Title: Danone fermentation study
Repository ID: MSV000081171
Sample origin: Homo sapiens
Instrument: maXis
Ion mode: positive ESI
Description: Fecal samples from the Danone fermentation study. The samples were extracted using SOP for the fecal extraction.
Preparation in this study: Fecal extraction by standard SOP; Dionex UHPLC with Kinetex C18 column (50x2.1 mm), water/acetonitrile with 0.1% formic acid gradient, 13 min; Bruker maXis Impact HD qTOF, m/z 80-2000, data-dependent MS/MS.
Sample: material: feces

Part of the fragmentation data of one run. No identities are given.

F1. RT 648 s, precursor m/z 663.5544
(117.092;47)
(175.135;33)
(229.146;36)
(439.296;39)
(495.267;49)
(606.477;35)
(660.523;72)
(661.314;47)
(661.451;104)
(661.490;78)
(661.541;168)
(661.794;47)
(661.949;42)
(663.551;1000)

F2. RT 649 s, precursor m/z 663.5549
(233.174;29)
(242.106;36)
(319.186;56)
(329.248;28)
(331.231;26)
(358.285;27)
(365.137;49)
(517.040;29)
(660.505;29)
(661.450;88)
(661.508;43)
(661.785;145)
(661.952;74)
(663.553;1000)

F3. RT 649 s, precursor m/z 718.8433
(87.043;230)
(99.079;541)
(117.093;337)
(283.264;1000)
(409.260;332)
(437.296;227)
(438.290;377)
(467.307;283)
(496.346;235)
(505.345;227)
(525.351;271)
(563.379;252)
(715.493;311)
(716.560;250)

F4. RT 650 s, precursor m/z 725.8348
(99.080;21)
(117.091;30)
(175.135;31)
(267.181;26)
(305.874;36)
(325.222;21)
(467.310;21)
(621.413;22)
(679.461;25)
(685.435;28)
(718.172;22)
(723.844;72)
(724.180;81)
(725.834;1000)

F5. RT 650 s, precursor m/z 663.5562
(101.070;33)
(178.143;25)
(206.121;24)
(319.188;45)
(365.141;35)
(538.819;27)
(660.476;26)
(660.536;56)
(660.666;24)
(661.354;32)
(661.449;109)
(661.523;43)
(661.786;35)
(663.552;1000)

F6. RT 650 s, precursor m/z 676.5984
(117.089;42)
(267.173;40)
(283.264;627)
(284.268;114)
(337.105;588)
(338.106;145)
(365.135;1000)
(366.139;119)
(590.993;42)
(631.396;80)
(664.448;60)
(673.540;109)
(674.530;43)
(676.600;349)

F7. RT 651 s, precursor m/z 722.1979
(117.093;497)
(186.125;451)
(233.175;405)
(267.180;567)
(273.185;495)
(283.262;1000)
(325.217;488)
(389.261;398)
(409.269;409)
(438.291;427)
(447.293;632)
(621.416;433)
(685.429;473)
(720.634;600)

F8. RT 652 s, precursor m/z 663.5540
(87.043;18)
(101.073;33)
(123.053;15)
(258.160;18)
(310.290;17)
(337.106;27)
(659.539;20)
(659.732;22)
(660.449;28)
(660.517;31)
(661.444;67)
(661.538;31)
(661.784;109)
(663.553;1000)

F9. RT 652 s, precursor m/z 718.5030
(99.079;337)
(117.092;543)
(175.133;362)
(267.180;357)
(283.263;1000)
(380.246;281)
(409.272;427)
(438.288;325)
(447.294;408)
(505.328;277)
(525.351;405)
(526.350;267)
(621.415;262)
(679.462;371)

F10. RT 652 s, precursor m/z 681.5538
(317.173;57)
(337.105;540)
(338.110;86)
(365.060;60)
(365.135;1000)
(366.137;190)
(401.264;101)
(678.407;158)
(678.551;42)
(678.607;40)
(679.406;66)
(679.465;43)
(679.530;61)
(679.575;46)

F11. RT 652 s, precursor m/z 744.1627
(87.044;222)
(309.280;413)
(676.584;574)
(677.588;197)
(725.499;735)
(725.824;419)
(726.166;508)
(726.511;249)
(740.589;245)
(741.554;336)
(741.593;277)
(742.512;401)
(742.562;290)
(744.165;1000)

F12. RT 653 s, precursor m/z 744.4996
(87.042;132)
(229.145;140)
(309.280;442)
(676.601;304)
(725.496;665)
(725.753;146)
(725.832;485)
(726.163;424)
(741.467;124)
(741.564;501)
(742.524;420)
(742.564;377)
(742.836;469)
(744.501;1000)
